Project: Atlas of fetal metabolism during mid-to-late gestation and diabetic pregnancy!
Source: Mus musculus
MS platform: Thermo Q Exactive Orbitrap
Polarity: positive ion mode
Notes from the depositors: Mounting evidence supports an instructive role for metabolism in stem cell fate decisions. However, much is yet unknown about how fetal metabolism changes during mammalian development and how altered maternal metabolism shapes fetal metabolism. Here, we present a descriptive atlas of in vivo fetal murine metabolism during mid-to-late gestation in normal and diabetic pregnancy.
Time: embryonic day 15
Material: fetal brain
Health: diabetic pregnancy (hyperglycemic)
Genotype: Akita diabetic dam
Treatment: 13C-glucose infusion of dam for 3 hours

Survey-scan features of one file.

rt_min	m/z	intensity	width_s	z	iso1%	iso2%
0.13	212.0151	4.4e4	30	-	-	-
0.24	212.0584	4.6e4	14	-	-	-
0.24	106.9716	4.4e3	38	-	-	-
0.52	244.2262	4.7e3	58	-	-	-
0.52	213.1795	4.6e3	41	-	-	-
0.58	212.0593	5.0e4	17	-	-	-
0.58	212.1245	2.6e4	24	-	-	-
0.58	236.0805	4.4e3	24	-	-	-
0.58	104.0743	4.3e3	14	-	-	-
0.64	212.1281	5.8e4	48	-	-	-
0.64	118.0520	6.8e3	45	-	-	-
0.64	73.0653	4.6e3	62	-	-	-
0.69	171.1727	9.3e3	27	-	-	-
0.69	171.1201	6.3e3	44	-	-	-
0.76	164.0914	4.5e3	38	-	-	-
0.76	163.0749	3.9e3	41	-	-	-
0.81	627.1133	4.7e3	34	-	-	-
0.87	223.1684	4.2e3	31	-	-	-
0.87	214.9829	4.1e3	24	-	-	-
0.87	148.0341	3.9e3	38	-	-	-
0.92	171.1043	5.0e3	27	-	-	-
0.92	462.1441	3.9e3	31	-	-	-
0.98	212.1199	9.3e3	27	-	-	-
0.98	162.1120	4.8e3	34	-	-	-
0.98	424.1842	4.4e3	21	-	-	-
0.98	190.1161	4.4e3	41	-	-	-
0.98	241.1441	3.9e3	21	-	-	-
1.04	212.1390	1.2e4	41	-	-	-
1.04	161.1169	4.5e3	24	-	-	-
1.04	128.0817	4.4e3	20	-	-	-
1.04	144.1380	4.1e3	31	-	-	-
1.04	199.0961	4.0e3	38	-	-	-
1.10	212.1253	4.0e4	21	-	-	-
1.10	104.0430	9.7e3	34	-	-	-
1.10	245.2102	4.3e3	45	-	-	-
1.10	239.0402	3.9e3	38	-	-	-
1.15	212.0720	1.3e4	21	-	-	-
1.15	171.0539	9.8e3	34	-	-	-
1.21	207.1334	4.1e3	38	-	-	-
1.32	315.1572	1.5e5	61	-	-	-
1.32	212.0617	5.4e4	30	-	-	-
1.32	382.1992	3.6e4	61	-	-	-
1.37	509.2777	1.8e5	15	-	-	-
1.37	212.1288	6.0e4	23	-	-	-
1.42	876.5573	1.4e5	15	-	-	-
1.42	840.5743	1.3e5	18	-	-	-
1.42	432.2370	8.3e4	9	-	-	-
1.47	441.7865	2.0e5	21	-	-	-
1.47	854.5676	1.9e5	32	1	73	-
1.47	89.6179	1.7e5	18	-	-	-
1.47	86.7272	1.4e5	18	-	-	-
1.47	85.3956	1.4e5	15	-	-	-
1.47	350.2058	1.2e5	12	-	-	-
1.52	78.2794	2.2e5	23	-	-	-
1.52	614.4813	2.1e5	15	-	-	-
1.52	81.6179	1.9e5	23	-	-	-
1.52	84.3960	1.9e5	21	-	-	-
1.52	720.5507	1.9e5	15	-	-	-
1.52	89.8418	1.9e5	21	-	-	-
1.52	91.2862	1.7e5	29	-	-	-
1.52	776.5532	1.6e5	15	-	-	-
1.52	87.3991	1.4e5	23	-	-	-
1.52	563.3715	1.4e5	27	-	-	-
1.52	540.4457	1.3e5	12	-	-	-
1.52	71.0844	1.3e5	18	-	-	-
1.52	583.3756	1.1e5	15	-	-	-
1.52	752.5202	1.0e5	23	-	-	-
1.52	84.7314	1.0e5	20	-	-	-
1.52	81.7294	9.8e4	18	-	-	-
1.52	90.0658	9.3e4	18	-	-	-
1.57	87.0627	2.4e5	18	-	-	-
1.57	526.4302	2.4e5	23	-	-	-
1.57	564.9148	2.4e5	27	-	-	-
1.57	744.5530	2.3e5	23	-	-	-
1.57	496.4198	2.3e5	20	-	-	-
1.57	271.2260	2.2e5	35	-	-	-
1.57	288.2526	2.1e5	18	-	-	-
1.57	570.4556	2.0e5	18	-	-	-
1.57	526.3595	2.0e5	15	-	-	-
1.57	424.3620	2.0e5	23	-	-	-
1.57	452.3936	1.9e5	20	-	-	-
1.57	370.2766	1.8e5	15	-	-	-
1.57	210.1848	1.7e5	27	-	-	-
1.57	391.2833	1.6e5	21	-	-	-
1.57	718.5718	1.5e5	35	-	-	-
1.57	125.0959	1.5e5	39	-	-	-
1.57	141.1365	1.4e5	18	-	-	-
1.57	299.2482	1.3e5	24	-	-	-
1.57	916.5606	1.3e5	18	-	-	-
1.57	450.3781	1.2e5	20	-	-	-
1.57	512.4148	1.1e5	18	-	-	-
1.57	163.1476	9.8e4	24	-	-	-
1.57	78.6148	8.9e4	12	-	-	-
1.62	341.3154	2.5e5	21	-	-	-
1.62	408.3672	2.5e5	20	-	-	-
1.62	72.0439	2.4e5	15	-	-	-
1.62	364.3410	2.4e5	18	-	-	-
1.62	343.1531	2.3e5	29	-	-	-
1.62	196.1691	2.3e5	24	-	-	-
1.62	306.2990	2.1e5	18	-	-	-
1.62	261.2206	2.0e5	24	-	-	-
1.62	226.2160	1.9e5	24	-	-	-
1.62	70.0651	1.8e5	29	-	-	-
1.62	468.3885	1.7e5	29	-	-	-
1.62	294.2058	1.7e5	21	-	-	-
1.62	336.3098	1.6e5	18	-	-	-
1.62	149.0229	1.5e5	41	-	-	-
1.62	557.5031	1.3e5	26	-	-	-
1.62	270.2786	1.0e5	35	-	-	-
1.67	163.0749	2.4e5	26	-	-	-
1.67	619.6114	2.3e5	21	-	-	-
1.67	564.4051	2.3e5	21	-	-	-
1.67	766.5567	2.3e5	24	-	-	-
1.67	488.3569	2.1e5	29	-	-	-
1.67	564.2004	1.7e5	35	-	-	-
1.67	135.0801	1.6e5	32	-	-	-
1.67	70.8197	1.3e5	27	-	-	-
1.67	135.1165	1.2e5	29	-	-	-
1.67	149.1321	9.3e4	36	-	-	-
1.72	109.1012	2.5e5	29	-	-	-
1.72	328.2472	2.4e5	21	-	-	-
1.72	207.1585	2.3e5	15	-	-	-
1.72	502.2924	2.2e5	15	-	-	-
1.72	454.2915	2.0e5	15	-	-	-
1.72	482.3233	1.8e5	21	-	-	-
1.72	325.2477	1.8e5	15	-	-	-
1.72	564.1913	1.8e5	21	-	-	-
1.72	480.3077	1.7e5	18	-	-	-
1.72	348.2929	1.5e5	24	-	-	-
1.72	107.0856	1.5e5	35	-	-	-
1.72	219.1867	1.4e5	15	-	-	-
1.72	357.2370	1.3e5	12	-	-	-
1.72	300.2890	1.3e5	24	-	-	-
1.72	272.1849	1.3e5	21	-	-	-
1.72	236.1124	1.2e5	30	-	-	-
1.72	395.2993	1.1e5	15	-	-	-
1.76	520.3379	2.2e5	18	-	-	-
1.76	401.1584	2.0e5	21	-	-	-
1.76	251.1847	1.9e5	12	-	-	-
1.76	426.3565	1.9e5	21	-	-	-
1.76	172.1691	1.8e5	24	-	-	-
1.76	198.1484	1.7e5	24	-	-	-
1.76	296.2941	1.6e5	24	-	-	-
1.76	224.1850	1.5e5	12	-	-	-
1.76	200.1640	1.4e5	27	-	-	-
1.76	299.1670	1.2e5	21	-	-	-
1.76	204.1049	1.1e5	12	-	-	-
1.81	544.3385	2.4e5	21	-	-	-
1.81	149.1169	2.4e5	27	-	-	-
1.81	262.2004	2.4e5	15	-	-	-
1.81	309.2260	2.3e5	18	-	-	-
1.81	302.2446	2.1e5	42	-	-	-
1.81	244.1902	2.0e5	12	-	-	-
1.81	272.2577	1.8e5	18	-	-	-
1.81	266.2051	1.4e5	18	-	-	-
1.81	107.0703	1.4e5	18	-	-	-
1.81	432.2791	1.3e5	15	-	-	-
1.81	207.1376	1.2e5	18	-	-	-
1.81	398.3253	1.1e5	18	-	-	-
1.86	301.2842	2.3e5	15	-	-	-
1.86	388.2527	2.2e5	12	-	-	-
1.86	210.1484	2.0e5	35	-	-	-
1.86	183.1013	1.3e5	21	-	-	-
1.86	243.1587	1.1e5	24	-	-	-
1.86	258.1687	1.0e5	15	-	-	-
1.86	308.2211	9.7e4	24	-	-	-
1.86	173.1168	8.5e4	24	-	-	-
1.91	188.1643	1.9e5	12	-	-	-
1.91	244.2267	1.8e5	15	-	-	-
1.91	158.1171	1.6e5	19	-	-	-
1.91	292.2109	1.4e5	12	-	-	-
1.91	343.2945	1.2e5	19	-	-	-
1.91	180.1014	1.1e5	15	-	-	-
1.91	221.1642	9.7e4	15	-	-	-
1.91	117.0910	9.6e4	15	-	-	-
1.91	141.0907	7.3e4	37	-	-	-
1.96	192.1433	2.5e5	12	-	-	-
1.96	221.1693	2.3e5	15	-	-	-
1.96	290.1950	1.6e5	12	-	-	-
1.96	219.1123	1.2e5	9	-	-	-
1.96	187.1260	9.8e4	222	-	-	-
1.96	328.3397	9.4e4	34	-	-	-
1.96	201.1118	8.8e4	22	-	-	-
1.96	169.0855	8.5e4	25	-	-	-
1.96	219.1739	7.1e4	28	-	-	-
1.96	276.1801	7.0e4	18	-	-	-
1.96	232.1537	7.0e4	15	-	-	-
2.01	139.1114	1.9e5	21	-	-	-
2.01	196.0963	1.7e5	9	-	-	-
2.01	137.0805	1.6e5	37	-	-	-
2.01	186.1120	1.2e5	22	-	-	-
2.01	176.1277	5.8e4	25	-	-	-
2.06	192.2278	2.0e5	38	-	-	-
2.06	282.2438	1.4e5	16	-	-	-
2.06	222.0789	8.5e4	26	-	-	-
2.11	260.1849	2.0e5	29	-	-	-
2.11	194.1171	1.3e5	231	-	-	-
2.11	146.1172	1.2e5	26	-	-	-
2.11	383.3258	1.2e5	34	-	-	-
2.11	381.2963	6.9e4	19	-	-	-
2.11	212.1041	6.2e4	23	-	-	-
2.11	212.1772	5.9e4	19	-	-	-
2.17	151.0962	1.2e5	32	-	-	-
2.17	462.2966	8.5e4	13	-	-	-
2.17	251.1020	7.5e4	23	-	-	-
2.17	768.5517	5.8e4	16	-	-	-
2.17	206.0843	5.6e4	45	-	-	-
2.22	125.0708	1.0e5	37	-	-	-
2.22	168.1226	9.5e4	25	-	-	-
2.22	304.2107	7.8e4	55	-	-	-
2.22	197.0930	6.4e4	22	-	-	-
2.22	134.0809	6.4e4	25	-	-	-
2.22	192.1946	5.5e4	16	-	-	-
2.22	164.0665	4.1e4	131	-	-	-
2.22	144.1016	4.0e4	45	-	-	-
2.27	173.1282	1.0e5	25	-	-	-
2.27	212.0119	1.0e5	26	-	-	-
2.27	212.0615	9.7e4	23	-	-	-
2.27	100.0759	7.8e4	25	-	-	-
2.27	130.0861	7.2e4	41	-	-	-
2.27	579.3671	6.2e4	22	-	-	-
2.27	162.1122	4.3e4	35	-	-	-
2.33	174.0216	2.3e5	41	-	-	-
2.33	136.0614	9.5e4	38	-	-	-
2.33	212.0837	7.9e4	29	-	-	-
2.33	209.0684	5.2e4	67	-	-	-
2.33	177.0316	4.1e4	32	-	-	-
2.33	230.1016	3.8e4	19	-	-	-
2.33	277.1178	3.6e4	35	-	-	-
2.33	190.0494	3.2e4	147	-	-	-
2.33	402.0694	2.3e4	32	-	-	-
2.38	234.1330	1.1e5	71	1	14	-
2.38	509.1832	1.1e5	32	-	-	-
2.38	86.0605	8.8e4	55	-	-	-
2.38	207.1236	3.3e4	137	-	-	-
2.38	380.0858	2.8e4	48	-	-	-
2.38	205.0638	2.6e4	48	-	-	-
2.38	205.1261	2.0e4	45	-	-	-
2.43	429.3131	3.3e4	16	-	-	-
2.43	146.0719	2.2e4	45	-	-	-
2.43	189.1481	2.0e4	121	-	-	-
2.49	150.0580	6.3e4	35	-	-	-
2.49	123.0179	5.8e4	29	-	-	-
2.49	243.0969	5.2e4	32	-	-	-
2.49	132.1018	4.1e4	41	-	-	-
2.49	103.9553	4.0e4	26	-	-	-
2.49	476.1662	3.4e4	32	-	-	-
2.49	265.0787	3.3e4	29	-	-	-
2.49	223.1169	2.8e4	35	-	-	-
2.49	148.0901	1.6e4	29	-	-	-
2.49	99.0555	1.3e4	74	-	-	-
2.54	233.9142	1.5e5	16	-	-	-
2.54	235.9123	1.3e5	19	-	-	-
2.54	154.0495	9.3e4	32	-	-	-
2.54	123.0590	7.7e4	22	-	-	-
2.54	127.0501	6.2e4	35	-	-	-
2.54	404.3260	6.1e4	16	-	-	-
2.54	102.0552	4.7e4	55	-	-	-
2.54	176.0372	3.7e4	48	-	-	-
2.54	237.9105	3.4e4	16	-	-	-
2.54	130.9663	2.7e4	22	-	-	-
2.54	332.3302	2.4e4	39	-	-	-
2.54	105.9535	1.6e4	16	-	-	-
2.59	124.0523	6.8e4	26	-	-	-
2.59	282.1563	4.6e4	13	-	-	-
2.59	136.0390	3.6e4	22	-	-	-
2.59	175.0472	3.6e4	29	-	-	-
2.59	214.2523	1.9e4	29	-	-	-
2.59	199.1073	1.5e4	26	-	-	-
2.65	160.0965	1.3e5	64	-	-	-
2.65	123.0404	5.1e4	19	-	-	-
2.65	170.0920	4.6e4	42	-	-	-
2.65	177.0655	3.7e4	35	-	-	-
2.65	123.0466	2.3e4	13	-	-	-
2.65	153.1155	2.2e4	26	-	-	-
2.65	123.0484	2.1e4	19	-	-	-
2.70	123.0196	1.2e5	19	-	-	-
2.70	212.0140	9.9e4	19	-	-	-
2.70	147.0761	8.7e4	32	-	-	-
2.70	161.0917	6.5e4	39	-	-	-
2.70	123.0508	6.0e4	26	-	-	-
2.70	256.0582	3.4e4	77	-	-	-
2.70	233.1493	2.0e4	42	-	-	-
2.70	147.9945	2.0e4	32	-	-	-
2.70	104.0427	1.9e4	118	-	-	-
2.70	461.1797	1.8e4	23	-	-	-
2.70	144.9362	1.7e4	13	-	-	-
2.70	266.1380	1.7e4	42	-	-	-
2.70	212.1161	1.6e4	80	-	-	-
2.70	160.0424	1.4e4	19	-	-	-
2.70	405.1982	1.3e4	74	-	-	-
2.75	146.0267	2.4e5	45	1	9	9
2.75	262.0233	5.2e4	48	-	-	-
2.75	153.0720	1.5e4	22	-	-	-
2.75	244.9969	1.1e4	23	-	-	-
2.80	244.1536	4.0e4	67	-	-	-
2.80	115.0503	2.7e4	29	-	-	-
2.80	203.1831	2.5e4	55	-	-	-
2.80	210.0791	1.7e4	23	-	-	-
2.80	247.1283	1.2e4	29	-	-	-
2.86	212.1755	9.7e4	74	-	-	-
2.86	142.0860	4.5e4	144	-	-	-
2.86	164.0372	1.6e4	64	-	-	-
2.86	144.9272	1.6e4	32	-	-	-
2.86	145.0969	1.1e4	32	-	-	-
2.86	281.1487	9.3e3	19	-	-	-
2.92	154.9898	4.7e4	26	-	-	-
2.92	204.0323	4.4e4	39	-	-	-
2.92	304.2989	3.9e4	45	-	-	-
2.92	219.1333	3.1e4	45	-	-	-
2.92	159.0761	1.6e4	102	-	-	-
2.92	148.0226	1.5e4	32	-	-	-
2.92	269.1599	1.4e4	32	-	-	-
2.92	196.0164	1.3e4	13	-	-	-
2.92	308.0843	1.2e4	19	-	-	-
2.92	219.0181	1.2e4	36	-	-	-
2.92	261.1436	1.2e4	36	-	-	-
2.97	150.0547	6.1e4	32	-	-	-
2.97	462.1502	3.0e4	29	-	-	-
2.97	170.0808	2.9e4	55	-	-	-
2.97	279.1331	1.8e4	67	-	-	-
2.97	122.0812	1.2e4	45	-	-	-
2.97	143.1541	1.2e4	39	-	-	-
2.97	124.0392	1.1e4	16	-	-	-
3.02	286.1024	1.1e5	36	-	-	-
3.02	169.0605	6.0e4	51	-	-	-
3.02	189.1230	3.7e4	86	-	-	-
3.02	297.1436	2.7e4	61	-	-	-
3.02	232.2474	1.7e4	51	-	-	-
3.02	118.1225	1.5e4	32	-	-	-
3.02	282.2273	1.4e4	29	-	-	-
3.02	139.0751	1.2e4	42	-	-	-
3.02	193.0015	1.1e4	29	-	-	-
3.07	206.0806	1.1e5	35	1	11	-
3.07	240.1013	9.9e4	39	1	26	-
3.07	212.1787	8.2e4	16	-	-	-
3.07	148.1328	4.0e4	39	-	-	-
3.07	154.0605	4.0e4	35	-	-	-
3.07	377.1444	3.5e4	42	-	-	-
3.07	229.0814	2.9e4	32	-	-	-
3.07	305.0846	2.2e4	32	-	-	-
3.07	223.1073	2.0e4	38	-	-	-
3.07	90.0552	2.0e4	32	-	-	-
3.07	227.1018	1.6e4	83	-	-	-
3.07	225.0898	1.6e4	32	-	-	-
3.07	251.0629	1.5e4	23	-	-	-
3.07	109.0319	1.4e4	16	-	-	-
3.07	117.0547	1.4e4	32	-	-	-
3.07	167.0812	1.4e4	35	-	-	-
3.07	322.9091	1.1e4	39	-	-	-
3.13	309.3253	8.3e4	51	1	22	-
3.13	212.0621	8.1e4	64	-	-	-
3.13	224.0910	4.3e4	51	-	-	-
3.13	232.0594	2.3e4	26	-	-	-
3.13	260.1598	1.8e4	51	-	-	-
3.13	180.0870	1.6e4	54	-	-	-
3.13	232.2448	1.4e4	29	-	-	-
3.13	160.0601	1.4e4	35	-	-	-
3.13	184.0577	1.3e4	32	-	-	-
3.18	283.1028	1.8e5	42	1	12	-
3.18	151.0611	1.2e5	42	-	-	-
3.18	312.1292	1.1e5	45	1	13	-
3.18	165.0858	7.1e4	48	-	-	-
3.18	217.1179	5.3e4	61	-	-	-
3.18	206.0478	5.0e4	99	-	-	-
3.18	254.1013	4.2e4	45	-	-	-
3.18	188.0914	3.5e4	140	-	-	-
3.18	232.1169	2.3e4	74	-	-	-
3.18	164.0914	1.8e4	55	-	-	-
3.18	168.1016	1.7e4	45	-	-	-
3.18	454.1897	1.7e4	29	-	-	-
3.18	242.0864	1.5e4	29	-	-	-
3.18	185.0998	1.3e4	42	-	-	-
3.18	113.0711	1.2e4	29	-	-	-
3.18	237.1227	1.1e4	48	-	-	-
3.24	220.0781	8.0e4	10	-	-	-
3.24	383.2162	4.7e4	153	-	-	-
3.24	203.1103	2.9e4	54	-	-	-
3.24	220.0965	2.9e4	35	-	-	-
3.24	177.1117	2.3e4	137	-	-	-
3.24	143.0812	1.9e4	131	-	-	-
3.24	242.1409	1.5e4	19	-	-	-
3.24	191.0480	1.5e4	32	-	-	-
3.24	256.1172	1.4e4	29	-	-	-
3.24	230.0842	1.3e4	26	-	-	-
3.24	252.0476	1.2e4	42	-	-	-
3.24	251.0537	1.1e4	45	-	-	-
3.29	220.1084	1.5e5	51	-	-	-
3.29	90.0553	6.2e4	13	-	-	-
3.29	324.1836	4.4e4	51	-	-	-
3.29	175.1074	1.8e4	67	-	-	-
3.29	391.9592	1.5e4	61	-	-	-
3.29	452.3200	1.4e4	83	-	-	-
3.29	88.0219	1.3e4	29	-	-	-
3.29	306.1803	1.0e4	32	-	-	-
3.29	241.0925	9.4e3	16	-	-	-
3.34	453.1862	8.1e4	45	-	-	-
3.34	113.0346	5.8e4	45	-	-	-
3.34	261.1201	4.5e4	175	-	-	-
3.34	390.2222	4.1e4	51	-	-	-
